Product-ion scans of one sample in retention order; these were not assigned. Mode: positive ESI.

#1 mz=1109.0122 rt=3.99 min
(415.2265,1.000), (1109.0115,0.721), (212.0990,0.416), (950.9404,0.386), (951.4429,0.340), (211.1404,0.265), (416.2302,0.241), (951.9440,0.215), (183.1460,0.155), (527.2354,0.119), (422.2322,0.118), (316.1438,0.109), (845.3954,0.103), (546.2639,0.101), (952.4471,0.095), (318.1754,0.089), (845.8975,0.084), (737.3688,0.083), (413.1959,0.079), (309.1497,0.060), (624.2889,0.060), (1006.4659,0.059)

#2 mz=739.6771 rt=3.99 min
(188.0676,1.000), (212.0986,0.481), (205.0934,0.405), (183.1455,0.358), (211.1404,0.199), (415.2276,0.181), (159.0884,0.162), (554.2363,0.138), (86.0942,0.110), (184.1037,0.107), (316.1452,0.107), (189.0706,0.106), (146.0568,0.100), (70.0637,0.087), (203.0620,0.075), (318.1756,0.075), (206.0947,0.071), (213.1006,0.067), (175.0668,0.066), (416.2245,0.062), (422.2316,0.062), (167.0799,0.060)

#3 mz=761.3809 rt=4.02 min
(392.1871,1.000), (380.1660,0.696), (485.2328,0.622), (640.3544,0.600), (323.1665,0.595), (410.1954,0.595), (244.1252,0.568), (673.3276,0.529), (269.1013,0.523), (682.3377,0.504), (747.8601,0.495), (120.0781,0.480), (397.1571,0.423), (295.1343,0.412), (748.3615,0.343), (159.1095,0.306), (380.6677,0.305), (632.8043,0.304), (395.2187,0.300), (393.1896,0.297), (296.1560,0.292), (748.8577,0.291)

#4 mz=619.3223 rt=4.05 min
(539.9958,1.000), (219.1450,0.933), (120.0779,0.774), (247.1398,0.552), (227.0984,0.419), (477.9808,0.387), (558.0069,0.342), (217.1291,0.319), (326.1656,0.289), (351.1965,0.263), (475.9852,0.220), (245.1223,0.220), (460.7386,0.164), (393.9644,0.158), (220.1487,0.153), (204.1303,0.147), (455.9791,0.147), (413.9704,0.135), (169.0937,0.122), (199.1048,0.118), (415.9673,0.114), (248.1425,0.110)

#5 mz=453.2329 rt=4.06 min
(120.0776,1.000), (217.1279,0.525), (219.1448,0.432), (247.1372,0.280), (245.1230,0.226), (130.0469,0.214), (70.0631,0.192), (169.0917,0.178), (227.0972,0.171), (141.0991,0.167), (229.1132,0.159), (344.1747,0.138), (199.1401,0.133), (171.1437,0.130), (199.1024,0.120), (121.0817,0.114), (147.0728,0.114), (118.0823,0.111), (318.1730,0.093), (415.2262,0.080), (195.1058,0.079), (72.0781,0.074)

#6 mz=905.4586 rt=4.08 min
(344.1750,1.000), (588.2906,0.568), (905.4578,0.240), (589.2933,0.207), (227.0979,0.188), (345.1767,0.179), (659.3242,0.162), (217.1284,0.129), (245.1223,0.125), (562.2915,0.111), (491.2395,0.095), (247.1361,0.095), (316.1590,0.092), (415.2264,0.082), (318.1745,0.081), (534.2950,0.078), (120.0780,0.070), (660.3282,0.056), (471.2147,0.052), (219.1440,0.049), (288.1646,0.049), (326.1647,0.048)

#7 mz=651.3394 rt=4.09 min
(120.0778,1.000), (219.1446,0.764), (230.1086,0.685), (201.1199,0.451), (217.1289,0.343), (247.1388,0.307), (227.0965,0.301), (173.1253,0.229), (337.2180,0.214), (169.0944,0.194), (326.1660,0.175), (70.0637,0.166), (141.0986,0.162), (245.1207,0.156), (155.0777,0.152), (220.1475,0.136), (121.0801,0.124), (183.1467,0.124), (300.1872,0.116), (129.1007,0.107), (365.2101,0.107), (199.1053,0.104)

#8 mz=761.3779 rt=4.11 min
(392.1847,1.000), (323.1628,0.661), (410.1964,0.595), (682.3411,0.568), (747.8558,0.532), (748.3576,0.520), (120.0781,0.515), (640.3527,0.507), (485.2295,0.483), (632.8055,0.448), (397.1549,0.415), (673.3295,0.409), (683.3394,0.402), (380.1653,0.376), (159.1100,0.374), (269.0995,0.364), (295.1350,0.360), (759.3218,0.355), (526.2614,0.333), (226.1131,0.317), (485.7296,0.316), (187.1036,0.304)

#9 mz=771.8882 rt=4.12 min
(545.2258,1.000), (262.0987,0.656), (399.1595,0.605), (284.1356,0.508), (147.0737,0.470), (256.1397,0.406), (546.2281,0.403), (159.0879,0.302), (136.0722,0.274), (249.1553,0.264), (659.2689,0.258), (478.2569,0.249), (130.0460,0.221), (405.2060,0.187), (351.1986,0.182), (367.2263,0.175), (277.1506,0.172), (268.1598,0.169), (379.1917,0.168), (672.3603,0.166), (245.0733,0.161), (183.1437,0.151)

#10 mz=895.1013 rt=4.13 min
(640.3556,1.000), (392.1863,0.673), (323.1662,0.448), (410.1961,0.415), (641.3593,0.362), (491.2523,0.304), (355.2277,0.260), (120.0778,0.202), (395.2231,0.192), (226.1143,0.192), (526.2613,0.191), (685.8120,0.188), (882.9208,0.187), (768.4248,0.184), (883.4228,0.175), (673.3240,0.171), (295.1343,0.163), (231.1670,0.157), (159.1097,0.155), (393.1876,0.154), (315.1415,0.148), (212.1361,0.144)

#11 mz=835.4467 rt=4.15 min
(292.1248,1.000), (136.0732,0.741), (229.1502,0.685), (421.1644,0.553), (835.4453,0.532), (181.0941,0.484), (624.8664,0.336), (169.1311,0.232), (197.1251,0.226), (625.3651,0.199), (293.1278,0.175), (275.1001,0.174), (258.1035,0.155), (310.2091,0.125), (422.1685,0.115), (689.8892,0.106), (730.3634,0.100), (686.3877,0.098), (625.8658,0.097), (617.2853,0.096), (689.3885,0.096), (326.1666,0.089)

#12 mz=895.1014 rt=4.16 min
(640.3570,1.000), (392.1861,0.730), (323.1660,0.550), (410.1967,0.454), (641.3579,0.327), (491.2508,0.322), (120.0776,0.256), (395.2231,0.251), (159.1098,0.235), (526.2604,0.230), (685.8127,0.220), (882.9219,0.213), (883.4238,0.208), (355.2296,0.189), (295.1345,0.186), (226.1149,0.177), (580.7466,0.176), (543.3015,0.174), (212.1353,0.173), (296.1547,0.173), (673.3248,0.170), (313.1451,0.165)

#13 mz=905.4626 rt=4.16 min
(491.2423,1.000), (735.3589,0.662), (905.4622,0.398), (326.1657,0.390), (227.0986,0.362), (736.3621,0.302), (492.2453,0.274), (245.1236,0.175), (268.1610,0.160), (570.2826,0.158), (217.1298,0.156), (471.2164,0.151), (740.3852,0.129), (265.1495,0.088), (327.1694,0.088), (415.2269,0.076), (473.2314,0.070), (641.3179,0.067), (387.2335,0.062), (737.3668,0.062), (741.3914,0.058), (571.2838,0.057)

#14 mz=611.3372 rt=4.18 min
(245.1100,1.000), (197.1263,0.351), (296.1920,0.307), (342.1748,0.213), (583.3149,0.167), (395.2601,0.164), (455.2564,0.162), (169.1301,0.149), (246.1142,0.117), (427.2646,0.089), (120.0769,0.085), (492.3158,0.083), (136.0703,0.074), (472.2834,0.072), (555.3227,0.068), (217.1292,0.067), (195.1072,0.064), (343.1804,0.059), (486.2644,0.058), (295.1823,0.054), (396.2630,0.054), (209.0901,0.053)

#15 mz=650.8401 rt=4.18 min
(337.2197,1.000), (430.2251,0.870), (365.2124,0.766), (212.0998,0.670), (235.1400,0.669), (217.1302,0.656), (136.0726,0.622), (413.1965,0.471), (263.1351,0.441), (299.1305,0.394), (609.3279,0.394), (252.1298,0.326), (155.0794,0.301), (219.1304,0.301), (245.1242,0.300), (412.2112,0.228), (399.1961,0.213), (183.1469,0.202), (431.2270,0.199), (610.3304,0.176), (338.2209,0.172), (366.2145,0.165)

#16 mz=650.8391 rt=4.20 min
(337.2177,1.000), (430.2233,0.911), (365.2133,0.559), (217.1304,0.535), (212.1004,0.535), (136.0734,0.528), (235.1397,0.513), (155.0791,0.397), (299.1311,0.380), (413.1975,0.365), (245.1253,0.346), (263.1342,0.313), (609.3325,0.263), (431.2268,0.226), (183.1449,0.225), (399.1983,0.221), (219.1332,0.220), (252.1302,0.205), (366.2151,0.172), (338.2188,0.164), (581.3378,0.149), (201.1190,0.145)

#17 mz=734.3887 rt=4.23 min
(197.1249,1.000), (296.1921,0.909), (166.0511,0.796), (491.2088,0.691), (227.0986,0.667), (265.1172,0.546), (583.3165,0.541), (395.2602,0.503), (169.1304,0.374), (326.1673,0.339), (455.2592,0.312), (584.3163,0.286), (342.1772,0.262), (199.1035,0.210), (492.3092,0.205), (492.2149,0.198), (120.0775,0.164), (198.1269,0.160), (295.1867,0.134), (427.2602,0.134), (367.2733,0.127), (555.3214,0.119)

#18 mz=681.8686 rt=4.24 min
(229.1508,1.000), (217.0786,0.156), (230.1538,0.138), (189.0826,0.093), (110.0688,0.089), (251.1488,0.068), (316.1466,0.060), (494.2260,0.057), (672.3102,0.052), (559.2269,0.047), (445.1839,0.041), (70.0641,0.037), (461.2807,0.035), (183.1464,0.035), (171.0718,0.034), (365.1846,0.033), (343.1541,0.031), (211.1411,0.030), (187.1046,0.027), (607.3121,0.026), (593.2982,0.026), (478.2729,0.023)

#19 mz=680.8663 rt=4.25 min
(229.1510,1.000), (217.0792,0.178), (230.1533,0.112), (110.0686,0.099), (189.0845,0.084), (251.1460,0.062), (316.1458,0.057), (672.3098,0.054), (494.2265,0.048), (559.2276,0.047), (365.1902,0.044), (70.0647,0.042), (171.0738,0.042), (343.1558,0.041), (445.1850,0.040), (183.1468,0.035), (223.1521,0.031), (461.2807,0.030), (593.2956,0.028), (607.3137,0.028), (159.0888,0.026), (673.3123,0.025)

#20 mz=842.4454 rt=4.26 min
(279.1301,1.000), (307.1239,0.850), (229.1510,0.669), (624.8676,0.409), (842.4445,0.388), (436.1634,0.354), (625.3701,0.343), (169.1303,0.298), (197.1248,0.295), (136.0728,0.250), (625.8699,0.163), (745.3696,0.160), (280.1353,0.154), (632.2851,0.134), (308.1297,0.119), (689.8924,0.114), (273.1039,0.107), (310.2050,0.101), (116.0680,0.088), (533.2158,0.084), (689.3874,0.081), (230.1550,0.080)

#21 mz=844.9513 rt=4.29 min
(217.0787,1.000), (234.1053,0.859), (557.3206,0.850), (216.0946,0.717), (211.1405,0.468), (615.3215,0.468), (242.1463,0.405), (183.1458,0.400), (347.1867,0.374), (671.8622,0.365), (615.8204,0.346), (452.2807,0.301), (672.3639,0.290), (809.3670,0.286), (324.2242,0.272), (844.9507,0.269), (558.3256,0.259), (566.7968,0.225), (728.4034,0.216), (792.9285,0.216), (792.4340,0.212), (728.9039,0.206)

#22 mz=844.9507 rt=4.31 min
(217.0783,1.000), (557.3210,0.765), (234.1052,0.729), (216.0938,0.657), (211.1406,0.596), (183.1465,0.504), (615.3207,0.433), (242.1465,0.428), (809.3669,0.375), (615.8201,0.341), (452.2775,0.315), (347.1863,0.264), (324.2211,0.250), (566.7982,0.247), (217.1298,0.246), (86.0945,0.236), (728.4042,0.229), (844.9514,0.222), (235.1401,0.217), (728.9022,0.217), (558.3217,0.212), (330.1624,0.207)

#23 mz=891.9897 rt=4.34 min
(292.1252,1.000), (891.9893,0.977), (421.1660,0.719), (136.0730,0.665), (342.2339,0.449), (181.0943,0.366), (681.4085,0.319), (197.1257,0.251), (681.9097,0.241), (169.1310,0.227), (275.0992,0.199), (211.1415,0.196), (293.1270,0.188), (730.3674,0.177), (422.1687,0.171), (183.1462,0.163), (258.1053,0.158), (617.2833,0.153), (264.1299,0.120), (682.4106,0.113), (310.2091,0.109), (343.2384,0.098)

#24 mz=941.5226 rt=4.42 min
(941.5225,1.000), (292.1248,0.675), (421.1658,0.574), (136.0730,0.369), (181.0944,0.238), (441.3008,0.237), (730.3662,0.181), (730.9409,0.180), (825.9405,0.165), (826.4432,0.156), (731.4437,0.151), (882.4832,0.137), (231.1663,0.130), (882.9844,0.130), (617.2841,0.125), (197.1252,0.124), (211.1408,0.120), (615.8622,0.120), (422.1683,0.116), (169.1306,0.113), (293.1273,0.112), (275.0986,0.105)

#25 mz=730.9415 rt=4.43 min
(169.1306,1.000), (197.1253,0.727), (730.9413,0.466), (615.8618,0.347), (559.3206,0.307), (616.3633,0.276), (510.7958,0.264), (559.8228,0.218), (231.1663,0.214), (310.2080,0.186), (511.2957,0.182), (672.4033,0.182), (672.9045,0.167), (211.1411,0.148), (183.1459,0.137), (441.3012,0.122), (170.1337,0.113), (367.2282,0.099), (616.8644,0.099), (198.1287,0.088), (560.3243,0.084), (70.0639,0.080)

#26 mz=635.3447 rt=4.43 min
(136.0732,1.000), (181.0943,0.384), (292.1248,0.277), (187.1413,0.172), (169.1295,0.137), (86.0952,0.096), (216.0902,0.090), (183.1460,0.082), (211.1388,0.078), (197.1261,0.077), (147.0421,0.074), (202.0822,0.071), (137.0755,0.070), (275.0978,0.065), (587.3303,0.061), (215.1357,0.058), (234.1045,0.048), (217.0814,0.047), (264.1317,0.046), (612.8521,0.044), (70.0652,0.044), (258.0747,0.044)

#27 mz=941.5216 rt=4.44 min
(292.1241,1.000), (941.5221,0.968), (421.1650,0.773), (136.0728,0.545), (181.0939,0.338), (441.3006,0.301), (730.9410,0.226), (730.3660,0.215), (231.1663,0.202), (197.1251,0.187), (731.4432,0.177), (825.9412,0.173), (826.4409,0.170), (211.1402,0.169), (169.1302,0.161), (275.0983,0.161), (422.1688,0.159), (293.1278,0.159), (617.2814,0.158), (882.4828,0.145), (615.8605,0.137), (258.1040,0.135)

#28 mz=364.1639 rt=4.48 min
(120.0782,1.000), (326.1396,0.297), (103.0521,0.201), (121.0817,0.115), (317.1346,0.086), (285.1234,0.070), (222.0976,0.053), (262.1205,0.053), (349.1441,0.050), (221.0916,0.048), (275.1208,0.037), (341.1429,0.035), (340.1385,0.033), (213.0938,0.032), (319.0957,0.031), (253.1069,0.029), (171.0758,0.027), (284.1306,0.027), (219.1489,0.027), (294.1294,0.026), (327.1448,0.025), (230.0954,0.025)

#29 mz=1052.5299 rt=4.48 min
(491.2428,1.000), (735.3603,0.790), (1052.5284,0.502), (326.1661,0.350), (736.3630,0.342), (227.0993,0.291), (492.2451,0.266), (806.3965,0.213), (570.2841,0.180), (471.2176,0.169), (562.2934,0.146), (245.1241,0.141), (217.1295,0.134), (887.4508,0.119), (318.1771,0.105), (415.2281,0.094), (807.3992,0.092), (247.1404,0.091), (737.3661,0.088), (316.1614,0.088), (473.2303,0.080), (534.2986,0.078)

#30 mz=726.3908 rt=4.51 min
(227.0993,1.000), (197.1249,0.770), (296.1921,0.641), (583.3174,0.539), (475.2132,0.439), (169.1315,0.428), (249.1217,0.335), (326.1670,0.318), (199.1040,0.311), (395.2617,0.262), (455.2551,0.253), (584.3167,0.242), (295.1842,0.220), (150.0549,0.192), (342.1761,0.191), (492.3092,0.186), (476.2197,0.156), (297.1949,0.140), (555.3217,0.133), (70.0640,0.117), (228.1028,0.113), (427.2614,0.112)

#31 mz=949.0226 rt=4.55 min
(307.1245,1.000), (279.1294,0.854), (949.0242,0.846), (436.1657,0.623), (441.3008,0.400), (169.1304,0.384), (197.1255,0.344), (730.9421,0.336), (211.1396,0.306), (731.4424,0.293), (231.1671,0.266), (136.0727,0.243), (310.2075,0.239), (745.3662,0.215), (308.1277,0.199), (615.8602,0.182), (833.9429,0.174), (731.9457,0.168), (889.9788,0.166), (533.2167,0.163), (632.2795,0.162), (890.4807,0.161)

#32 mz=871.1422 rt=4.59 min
(344.1766,1.000), (583.3156,0.464), (227.1000,0.321), (653.3518,0.306), (340.1570,0.253), (453.2397,0.214), (584.3176,0.176), (455.2592,0.172), (345.1807,0.167), (199.1048,0.155), (638.3373,0.138), (226.1145,0.137), (654.3577,0.125), (342.1757,0.115), (425.2432,0.111), (229.1128,0.097), (545.7850,0.093), (472.2853,0.091), (486.2613,0.086), (296.1890,0.083), (454.2299,0.081), (635.3470,0.078)

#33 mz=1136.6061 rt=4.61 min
(601.3251,1.000), (602.3282,0.337), (455.2591,0.134), (342.1759,0.096), (1032.5917,0.089), (260.1564,0.085), (638.3406,0.083), (147.0743,0.080), (603.3301,0.075), (700.3922,0.065), (504.2750,0.065), (888.4564,0.060), (887.9554,0.051), (1033.5984,0.048), (933.5269,0.043), (245.1232,0.040), (197.1262,0.039), (296.1908,0.035), (427.2629,0.034), (888.9580,0.034), (409.2391,0.030), (456.2619,0.030)

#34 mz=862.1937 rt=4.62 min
(217.1292,1.000), (136.0729,0.908), (235.1403,0.833), (340.1563,0.728), (601.3274,0.534), (245.1241,0.494), (836.4327,0.380), (263.1362,0.374), (226.1140,0.296), (835.9315,0.263), (453.2391,0.214), (814.4178,0.207), (147.0731,0.195), (218.1331,0.175), (425.2470,0.166), (797.1586,0.158), (813.9213,0.153), (797.4113,0.151), (260.1565,0.150), (602.3263,0.146), (814.9254,0.143), (816.4243,0.142)

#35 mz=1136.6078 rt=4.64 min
(601.3251,1.000), (602.3289,0.356), (455.2592,0.138), (260.1547,0.106), (342.1762,0.096), (1032.5950,0.095), (147.0735,0.086), (638.3401,0.075), (700.3907,0.075), (504.2744,0.072), (603.3282,0.068), (245.1253,0.056), (888.4569,0.054), (1033.5913,0.049), (427.2653,0.048), (296.1921,0.047), (933.5281,0.042), (887.9515,0.038), (701.3926,0.035), (456.2649,0.034), (217.1290,0.031), (197.1245,0.030)

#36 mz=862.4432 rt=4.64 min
(217.1300,1.000), (235.1405,0.813), (136.0731,0.702), (340.1547,0.563), (245.1226,0.520), (601.3218,0.403), (263.1346,0.395), (835.9341,0.335), (226.1144,0.285), (836.4305,0.213), (814.4205,0.213), (836.9315,0.204), (813.9120,0.180), (816.4275,0.173), (453.2379,0.157), (602.3329,0.149), (708.7055,0.148), (147.0742,0.147), (137.0751,0.139), (578.2893,0.138), (796.9062,0.128), (183.1430,0.125)

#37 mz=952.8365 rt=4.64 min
(475.2140,1.000), (583.3139,0.867), (767.3918,0.783), (227.0994,0.695), (326.1650,0.463), (584.3179,0.447), (340.1559,0.392), (453.2378,0.386), (768.3961,0.385), (638.3412,0.361), (455.2582,0.303), (476.2178,0.242), (342.1768,0.228), (249.1223,0.224), (315.1607,0.203), (296.1929,0.198), (750.3646,0.198), (809.4133,0.182), (197.1251,0.175), (199.1022,0.154), (537.2967,0.149), (749.3798,0.149)

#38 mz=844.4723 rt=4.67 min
(187.1409,1.000), (342.2335,0.956), (215.1359,0.454), (211.1407,0.395), (183.1456,0.348), (343.2365,0.206), (844.4718,0.182), (431.2066,0.166), (245.1813,0.123), (316.1817,0.107), (188.1440,0.103), (552.3679,0.091), (530.2741,0.069), (607.3095,0.066), (779.4241,0.062), (674.3588,0.059), (809.3692,0.055), (251.1452,0.054), (673.8577,0.054), (216.1405,0.054), (512.2603,0.054), (778.9233,0.052)

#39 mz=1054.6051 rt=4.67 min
(1054.6040,1.000), (647.3301,0.643), (292.1247,0.458), (227.1715,0.392), (421.1648,0.378), (441.3011,0.355), (136.0730,0.325), (518.2895,0.287), (648.3324,0.264), (199.1770,0.229), (258.1046,0.222), (534.2452,0.205), (390.2339,0.200), (939.5253,0.159), (619.3325,0.153), (939.0229,0.146), (956.5259,0.140), (730.9391,0.133), (843.4477,0.123), (407.2594,0.120), (231.1666,0.117), (405.2090,0.114)

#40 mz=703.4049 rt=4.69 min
(136.0726,1.000), (292.1243,0.882), (199.1763,0.756), (86.0944,0.752), (227.1711,0.750), (231.1656,0.559), (647.3301,0.413), (421.1640,0.390), (181.0952,0.331), (183.1467,0.315), (169.1310,0.271), (258.1061,0.267), (211.1401,0.241), (518.2931,0.223), (390.2320,0.201), (70.0641,0.184), (683.3813,0.180), (405.2090,0.172), (648.3392,0.172), (230.1075,0.171), (118.0823,0.153), (310.2120,0.146)

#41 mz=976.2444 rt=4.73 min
(235.1398,1.000), (217.1295,0.776), (136.0724,0.715), (263.1357,0.694), (245.1243,0.509), (340.1570,0.387), (709.6884,0.373), (710.0222,0.361), (710.3545,0.273), (475.2153,0.270), (700.3480,0.260), (453.2376,0.251), (700.8500,0.242), (360.1865,0.240), (757.3920,0.231), (910.9595,0.227), (226.1143,0.223), (756.8913,0.204), (578.2913,0.198), (227.0993,0.166), (816.4213,0.157), (911.2129,0.141)

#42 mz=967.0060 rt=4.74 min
(583.3141,1.000), (475.2146,0.995), (227.0988,0.844), (326.1659,0.447), (455.2586,0.392), (638.3412,0.380), (235.1408,0.361), (584.3171,0.349), (249.1228,0.346), (342.1762,0.318), (296.1920,0.310), (245.1239,0.285), (217.1299,0.277), (340.1551,0.272), (197.1246,0.256), (887.9525,0.255), (888.4564,0.255), (263.1333,0.244), (199.1033,0.239), (136.0730,0.228), (308.1935,0.205), (453.2388,0.204)

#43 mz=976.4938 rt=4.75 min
(235.1397,1.000), (136.0727,0.883), (217.1297,0.868), (263.1349,0.688), (340.1573,0.578), (245.1232,0.543), (710.0227,0.466), (709.6899,0.356), (475.2136,0.330), (700.3501,0.309), (453.2393,0.287), (710.3569,0.278), (910.9601,0.260), (756.8891,0.258), (700.8473,0.241), (757.3928,0.240), (816.4208,0.232), (226.1147,0.224), (360.1852,0.218), (227.0987,0.196), (910.7069,0.187), (236.1431,0.177)

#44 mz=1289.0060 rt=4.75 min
(475.2147,1.000), (583.3154,0.547), (326.1663,0.343), (227.0988,0.327), (1057.5221,0.293), (476.2177,0.228), (584.3170,0.180), (1058.5256,0.145), (455.2584,0.136), (887.9548,0.129), (1032.5916,0.123), (888.4543,0.112), (638.3424,0.099), (603.2708,0.081), (342.1754,0.074), (1033.5966,0.073), (199.1042,0.072), (249.1227,0.067), (477.2138,0.066), (472.2857,0.066), (888.9567,0.060), (1059.5259,0.058)

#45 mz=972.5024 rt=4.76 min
(217.1298,1.000), (235.1405,0.992), (136.0734,0.730), (263.1347,0.645), (340.1564,0.592), (245.1238,0.486), (475.2137,0.405), (700.3464,0.331), (710.0242,0.321), (227.1003,0.320), (709.6878,0.311), (453.2401,0.282), (756.8873,0.257), (816.4216,0.238), (326.1652,0.234), (226.1135,0.213), (700.8490,0.210), (757.3873,0.206), (360.1860,0.205), (638.3366,0.198), (425.2463,0.188), (710.3572,0.182)

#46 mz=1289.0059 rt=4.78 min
(475.2153,1.000), (583.3147,0.560), (227.0990,0.364), (326.1665,0.322), (1057.5225,0.251), (476.2176,0.226), (584.3175,0.179), (1058.5276,0.162), (455.2587,0.128), (1032.5927,0.117), (887.9529,0.110), (888.4549,0.106), (638.3404,0.100), (199.1045,0.084), (249.1230,0.077), (477.2154,0.075), (603.2719,0.073), (342.1760,0.069), (1033.5975,0.066), (809.4056,0.060), (472.2844,0.058), (682.3809,0.057)

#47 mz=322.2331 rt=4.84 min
(322.2327,1.000), (290.2071,0.422), (291.2103,0.105), (179.1254,0.065), (262.2137,0.065), (136.0738,0.064), (192.1342,0.040), (122.0554,0.037), (137.0807,0.029)

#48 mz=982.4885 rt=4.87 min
(428.2078,1.000), (331.1568,0.274), (429.2107,0.236), (323.1665,0.174), (442.2260,0.148), (226.1133,0.136), (120.0779,0.129), (278.1478,0.111), (195.1082,0.094), (296.1565,0.092), (809.3638,0.071), (575.2736,0.066), (443.2313,0.065), (377.2019,0.062), (673.3310,0.059), (245.1219,0.058), (217.1292,0.057), (367.2297,0.054), (395.2235,0.053), (345.1758,0.051), (526.2606,0.051), (340.1522,0.050)

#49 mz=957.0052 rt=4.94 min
(583.3140,1.000), (227.0991,0.906), (475.2152,0.834), (340.1563,0.747), (326.1656,0.527), (638.3383,0.477), (226.1147,0.365), (453.2393,0.361), (455.2568,0.359), (342.1761,0.351), (365.2118,0.338), (584.3174,0.322), (249.1228,0.288), (199.1045,0.285), (245.1238,0.278), (933.5257,0.275), (296.1904,0.254), (908.4726,0.252), (476.2165,0.244), (809.4035,0.242), (360.1857,0.234), (263.1339,0.232)

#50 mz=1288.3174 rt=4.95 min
(475.2151,1.000), (227.0978,0.444), (476.2189,0.297), (326.1651,0.283), (245.1235,0.266), (1288.3199,0.252), (583.3149,0.251), (1057.5244,0.240), (263.1361,0.231), (360.1871,0.225), (235.1410,0.172), (217.1309,0.170), (365.2132,0.163), (1119.2349,0.140), (340.1579,0.139), (1058.5265,0.130), (1119.5634,0.119), (337.2178,0.116), (609.3288,0.115), (507.2505,0.105), (603.2658,0.102), (249.1235,0.102)

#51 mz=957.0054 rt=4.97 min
(475.2144,1.000), (583.3160,0.970), (227.0993,0.909), (340.1563,0.602), (326.1644,0.468), (245.1237,0.432), (226.1134,0.425), (638.3400,0.374), (453.2390,0.356), (249.1216,0.349), (455.2562,0.339), (342.1760,0.327), (365.2122,0.316), (933.5236,0.300), (609.3281,0.299), (472.2840,0.255), (584.3133,0.253), (867.9502,0.244), (871.4605,0.238), (868.4594,0.236), (360.1876,0.219), (337.2180,0.209)

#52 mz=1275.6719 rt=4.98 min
(475.2150,1.000), (583.3156,0.703), (227.0989,0.462), (326.1663,0.384), (1057.5214,0.340), (638.3406,0.309), (457.2568,0.272), (1032.5945,0.229), (584.3177,0.225), (476.2194,0.217), (1058.5264,0.215), (340.1564,0.168), (455.2572,0.151), (1033.5929,0.150), (871.4579,0.129), (199.1046,0.126), (868.4557,0.123), (867.9512,0.121), (453.2389,0.121), (296.1916,0.118), (537.2975,0.116), (639.3493,0.112)

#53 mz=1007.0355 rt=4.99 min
(475.2157,1.000), (583.3162,0.757), (227.0980,0.646), (300.1896,0.498), (326.1661,0.473), (584.3178,0.428), (340.1567,0.389), (638.3405,0.359), (527.2755,0.302), (453.2398,0.299), (201.1206,0.261), (463.2479,0.237), (342.1765,0.232), (455.2610,0.230), (249.1230,0.225), (476.2166,0.223), (809.4095,0.199), (199.1030,0.192), (296.1900,0.179), (308.1944,0.175), (226.1152,0.163), (425.2449,0.159)

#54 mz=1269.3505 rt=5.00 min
(457.2587,1.000), (583.3147,0.564), (1039.5648,0.349), (227.0993,0.347), (326.1673,0.339), (638.3417,0.249), (458.2619,0.246), (1032.5969,0.235), (584.3177,0.207), (1040.5663,0.195), (455.2573,0.159), (585.3184,0.143), (409.2394,0.122), (340.1568,0.114), (1033.5994,0.103), (871.4587,0.102), (199.1054,0.092), (342.1755,0.090), (868.4512,0.089), (296.1913,0.085), (639.3443,0.083), (537.2958,0.081)

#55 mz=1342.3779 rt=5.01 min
(475.2147,1.000), (583.3156,0.652), (1057.5197,0.347), (326.1657,0.338), (227.0987,0.276), (638.3408,0.264), (1058.5267,0.217), (1032.5964,0.214), (476.2174,0.199), (584.3179,0.172), (455.2580,0.146), (300.1858,0.121), (1033.5989,0.116), (340.1567,0.110), (682.3760,0.096), (707.3678,0.091), (1059.5276,0.090), (603.2739,0.088), (342.1766,0.087), (1071.5717,0.085), (968.5076,0.083), (428.2067,0.081)

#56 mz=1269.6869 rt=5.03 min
(457.2577,1.000), (583.3157,0.692), (227.0984,0.382), (326.1668,0.367), (458.2624,0.271), (638.3414,0.236), (1039.5651,0.216), (1040.5731,0.215), (1032.5931,0.180), (584.3157,0.161), (585.3173,0.146), (1033.5975,0.140), (455.2593,0.122), (409.2392,0.106), (308.1926,0.101), (342.1743,0.097), (199.1044,0.093), (537.2927,0.093), (871.4613,0.091), (908.4724,0.084), (867.9555,0.077), (340.1538,0.076)

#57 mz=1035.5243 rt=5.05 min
(640.3584,1.000), (323.1663,0.553), (392.1878,0.551), (491.2526,0.542), (641.3593,0.482), (428.2067,0.471), (410.1969,0.386), (120.0787,0.232), (526.2622,0.218), (296.1570,0.197), (543.3032,0.192), (395.2224,0.186), (393.1889,0.169), (313.1456,0.159), (673.3257,0.157), (809.3650,0.157), (922.4662,0.150), (324.1694,0.149), (411.2001,0.142), (509.2665,0.130), (492.2561,0.122), (187.1028,0.118)

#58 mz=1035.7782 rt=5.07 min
(640.3591,1.000), (392.1874,0.811), (323.1673,0.429), (410.1985,0.355), (641.3611,0.348), (491.2552,0.298), (395.2218,0.282), (120.0773,0.230), (428.2076,0.212), (393.1894,0.191), (295.1339,0.191), (526.2643,0.185), (492.2571,0.165), (296.1519,0.162), (159.1107,0.149), (442.2269,0.144), (411.2025,0.143), (382.2029,0.138), (226.1138,0.137), (367.2284,0.124), (429.2158,0.123), (642.3590,0.122)

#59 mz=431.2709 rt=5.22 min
(431.2705,1.000), (355.2578,0.253), (429.2254,0.134), (356.2612,0.113), (411.2147,0.090), (357.2639,0.037), (159.1139,0.027), (412.2189,0.026), (393.2061,0.026), (199.1452,0.023), (147.1138,0.023), (213.1622,0.021), (245.1506,0.021), (145.0993,0.021), (254.1993,0.020), (247.1630,0.020), (227.1778,0.018), (255.2041,0.014), (227.1383,0.014), (185.1297,0.014), (394.2092,0.012), (161.1305,0.012)

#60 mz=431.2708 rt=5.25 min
(431.2707,1.000), (355.2600,0.115), (356.2585,0.060), (429.2202,0.052), (411.2151,0.039), (213.1600,0.028), (357.2657,0.021), (377.2379,0.020), (227.1754,0.019), (412.2164,0.018)

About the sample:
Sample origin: Mus musculus
Acquired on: impact
Study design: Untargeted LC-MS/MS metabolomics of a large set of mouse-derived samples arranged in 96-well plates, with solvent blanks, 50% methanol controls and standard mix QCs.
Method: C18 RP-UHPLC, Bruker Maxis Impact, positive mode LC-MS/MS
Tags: GNPS, Metabolomics, mus musculus
Accession: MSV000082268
